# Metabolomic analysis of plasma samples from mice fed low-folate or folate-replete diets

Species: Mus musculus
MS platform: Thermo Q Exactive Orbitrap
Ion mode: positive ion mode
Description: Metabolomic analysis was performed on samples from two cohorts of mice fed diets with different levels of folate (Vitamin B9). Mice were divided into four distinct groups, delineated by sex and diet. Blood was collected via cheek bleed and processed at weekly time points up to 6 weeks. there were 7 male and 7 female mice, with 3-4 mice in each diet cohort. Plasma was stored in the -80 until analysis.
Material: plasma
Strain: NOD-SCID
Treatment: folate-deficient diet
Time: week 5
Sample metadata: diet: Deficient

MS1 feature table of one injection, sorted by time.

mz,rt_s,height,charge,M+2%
212.091,707,4.1e5,-,-
87.399,707,3.4e5,-,-
123.040,707,2.6e5,-,-
166.097,707,1.5e5,-,-
735.829,708,2.7e5,-,-
262.140,710,5.7e5,-,-
405.198,711,1.9e5,-,-
205.155,711,1.8e5,-,-
800.614,712,3.7e5,-,-
290.087,712,3.6e5,-,-
832.583,712,2.5e5,-,-
780.549,712,2.5e5,-,-
87.399,714,3.2e5,-,-
176.962,715,1.3e5,-,-
218.150,717,4.8e5,-,-
157.170,717,2.9e5,-,-
755.794,717,2.9e5,-,-
853.430,717,2.6e5,-,-
744.680,717,2.1e5,-,-
201.984,718,6.0e5,-,-
798.869,718,3.5e5,-,-
420.319,718,2.5e5,-,-
135.107,718,2.0e5,-,-
205.991,719,1.5e5,-,-
87.399,720,3.2e5,-,-
90.063,720,2.6e5,-,-
164.930,721,1.7e5,-,-
118.094,721,1.7e5,-,-
84.081,721,1.7e5,-,-
128.953,723,2.4e5,-,-
129.102,724,5.3e5,-,-
310.087,724,3.2e5,-,-
616.159,724,1.9e5,-,-
641.148,724,1.8e5,-,-
613.158,725,1.1e6,1,-
619.165,725,1.0e6,1,-
776.650,725,3.7e5,-,-
307.083,726,4.1e5,-,-
798.671,726,2.2e5,-,-
165.114,726,1.7e5,-,-
245.038,727,1.5e5,-,-
152.047,727,1.4e5,-,-
235.080,727,1.4e5,-,-
250.051,729,4.4e5,-,-
755.602,729,3.4e5,-,-
556.137,731,2.1e5,-,-
135.107,731,2.0e5,-,-
175.144,732,5.7e5,-,-
145.985,732,1.4e5,-,-
135.060,732,1.1e5,-,-
798.786,733,2.6e5,-,-
815.633,733,1.4e5,-,-
164.920,736,2.8e5,-,-
103.955,736,2.0e5,-,-
715.807,736,1.9e5,-,-
208.191,736,1.5e5,-,-
142.939,737,6.2e5,-,-
755.605,737,4.1e5,-,-
262.888,737,3.7e5,-,-
212.106,737,2.2e5,-,-
815.691,738,1.4e5,-,-
787.664,739,2.5e5,-,-
144.066,739,1.7e5,-,-
214.099,740,3.0e5,-,-
832.582,740,2.3e5,-,-
763.595,740,2.1e5,-,-
836.544,740,1.8e5,1,-
252.977,740,1.6e5,-,-
176.961,742,5.1e5,-,-
133.028,742,4.2e5,-,-
87.399,742,3.9e5,-,-
212.087,742,3.8e5,-,-
248.021,742,3.6e5,-,-
137.983,742,3.6e5,-,-
279.159,742,2.6e5,-,-
270.156,742,2.5e5,-,-
776.626,742,2.5e5,-,-
213.094,742,2.4e5,-,-
735.571,742,2.2e5,-,-
121.966,742,2.2e5,-,-
838.560,742,1.9e5,-,-
212.081,742,1.5e5,-,-
84.396,742,1.4e5,-,-
813.682,743,8.1e5,-,-
212.091,743,7.8e5,-,-
212.085,743,3.2e5,-,-
212.106,743,3.0e5,-,-
864.576,743,2.6e5,-,-
194.085,743,2.6e5,-,-
220.916,743,2.3e5,-,-
135.106,743,2.3e5,-,-
812.670,743,1.9e5,-,-
202.180,743,1.8e5,-,-
136.022,743,1.7e5,-,-
90.066,743,1.2e5,-,-
168.069,744,1.9e5,-,-
369.351,744,1.8e5,-,-
790.621,745,2.9e5,-,-
215.094,745,1.7e5,-,-
210.061,746,1.0e6,-,-
